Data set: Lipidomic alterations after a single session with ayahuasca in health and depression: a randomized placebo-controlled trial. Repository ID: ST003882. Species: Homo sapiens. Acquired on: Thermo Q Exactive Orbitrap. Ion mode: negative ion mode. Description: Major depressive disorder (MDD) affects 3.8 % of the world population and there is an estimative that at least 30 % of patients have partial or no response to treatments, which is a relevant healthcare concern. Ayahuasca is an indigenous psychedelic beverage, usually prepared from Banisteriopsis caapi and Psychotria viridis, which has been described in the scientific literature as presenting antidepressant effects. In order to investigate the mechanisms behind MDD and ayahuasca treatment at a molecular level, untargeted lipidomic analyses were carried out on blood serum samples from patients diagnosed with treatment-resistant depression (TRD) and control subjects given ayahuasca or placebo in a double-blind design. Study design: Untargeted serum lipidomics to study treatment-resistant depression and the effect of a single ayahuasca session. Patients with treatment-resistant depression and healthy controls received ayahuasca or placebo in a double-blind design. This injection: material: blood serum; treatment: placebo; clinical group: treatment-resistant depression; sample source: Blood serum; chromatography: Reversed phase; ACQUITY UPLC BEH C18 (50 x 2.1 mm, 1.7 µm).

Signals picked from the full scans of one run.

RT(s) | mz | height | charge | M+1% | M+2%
45 | 147.0299 | 2.8e5 | - | - | -
45 | 218.9967 | 2.8e5 | - | - | -
45 | 115.0037 | 2.6e5 | - | - | -
45 | 260.8733 | 2.4e5 | - | - | -
45 | 352.7734 | 2.4e5 | - | - | -
45 | 188.0563 | 2.2e5 | - | - | -
45 | 196.8427 | 1.8e5 | - | - | -
45 | 470.6875 | 1.4e5 | - | - | -
45 | 144.9621 | 1.4e5 | - | - | -
45 | 251.9808 | 1.4e5 | - | - | -
45 | 168.9142 | 1.3e5 | - | - | -
45 | 160.8421 | 1.3e5 | - | - | -
45 | 204.9812 | 1.1e5 | - | - | -
45 | 320.8286 | 1.1e5 | - | - | -
45 | 199.0110 | 1.1e5 | - | - | -
45 | 238.8914 | 1.1e5 | - | - | -
45 | 112.9993 | 1.0e5 | - | - | -
45 | 378.7873 | 9.8e4 | - | - | -
45 | 329.1523 | 8.6e4 | - | - | -
45 | 209.0455 | 8.4e4 | - | - | -
45 | 401.2179 | 7.4e4 | - | - | -
46 | 132.9543 | 4.7e5 | - | - | -
46 | 212.8774 | 4.4e5 | - | - | -
46 | 131.0350 | 4.3e5 | - | - | -
46 | 136.8916 | 4.2e5 | - | - | -
46 | 165.0193 | 4.1e5 | - | - | -
46 | 202.9971 | 3.2e5 | - | - | -
46 | 129.0194 | 3.2e5 | - | - | -
46 | 213.0183 | 3.1e5 | - | - | -
46 | 259.0282 | 3.1e5 | - | - | -
46 | 214.8744 | 3.1e5 | - | - | -
46 | 243.0874 | 3.0e5 | - | - | -
46 | 318.8317 | 2.8e5 | - | - | -
46 | 437.1451 | 2.8e5 | - | - | -
46 | 174.0409 | 2.7e5 | - | - | -
46 | 173.0819 | 2.2e5 | - | - | -
46 | 194.9275 | 2.0e5 | - | - | -
46 | 274.8680 | 1.9e5 | - | - | -
46 | 448.0092 | 1.8e5 | - | - | -
46 | 140.9865 | 1.6e5 | - | - | -
